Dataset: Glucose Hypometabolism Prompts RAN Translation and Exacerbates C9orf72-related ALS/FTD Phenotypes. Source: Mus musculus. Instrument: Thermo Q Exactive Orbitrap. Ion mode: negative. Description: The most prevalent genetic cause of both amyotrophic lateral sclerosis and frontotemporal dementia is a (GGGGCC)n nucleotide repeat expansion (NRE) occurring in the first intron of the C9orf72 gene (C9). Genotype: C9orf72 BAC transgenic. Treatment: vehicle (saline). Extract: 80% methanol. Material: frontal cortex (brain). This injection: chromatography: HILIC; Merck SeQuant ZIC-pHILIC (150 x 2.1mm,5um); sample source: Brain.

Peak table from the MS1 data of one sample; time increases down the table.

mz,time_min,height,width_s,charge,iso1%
147.049,12.08,3.1e4,7,-,-
273.966,12.10,1.0e5,13,-,-
116.934,12.10,8.9e4,7,-,-
623.051,12.12,1.5e5,10,-,-
568.100,12.12,1.5e5,13,-,-
173.995,12.12,8.9e4,6,-,-
89.043,12.12,4.4e4,11,-,-
154.014,12.14,2.8e5,42,-,-
173.986,12.14,1.0e5,5,-,-
123.020,12.14,9.4e4,11,-,-
112.999,12.16,2.9e5,174,-,-
243.027,12.16,1.7e5,12,-,-
102.019,12.16,1.7e5,332,-,-
127.003,12.16,1.0e5,5,-,-
174.013,12.16,8.0e4,11,-,-
418.075,12.16,6.4e4,5,-,-
242.080,12.16,6.2e4,6,-,-
153.019,12.16,5.7e4,10,-,-
180.058,12.16,5.4e4,9,-,-
167.035,12.16,5.0e4,5,-,-
613.140,12.18,1.0e5,10,-,-
308.072,12.18,7.9e4,5,-,-
231.098,12.18,6.7e4,9,-,-
86.025,12.18,5.3e4,25,-,-
150.020,12.18,5.0e4,7,-,-
157.005,12.18,4.4e4,14,-,-
152.046,12.18,3.9e4,7,-,-
137.003,12.18,2.6e4,12,-,-
239.034,12.20,2.3e5,11,-,-
228.028,12.20,6.1e4,15,-,-
642.083,12.20,5.3e4,9,-,-
156.005,12.20,5.1e4,20,-,-
258.038,12.20,5.1e4,9,-,-
128.040,12.20,4.5e4,44,-,-
163.040,12.20,4.3e4,15,-,-
336.062,12.20,3.9e4,7,-,-
372.971,12.20,3.9e4,5,-,-
233.154,12.22,9.0e4,335,-,-
125.900,12.22,5.6e4,17,-,-
260.089,12.22,5.0e4,14,-,-
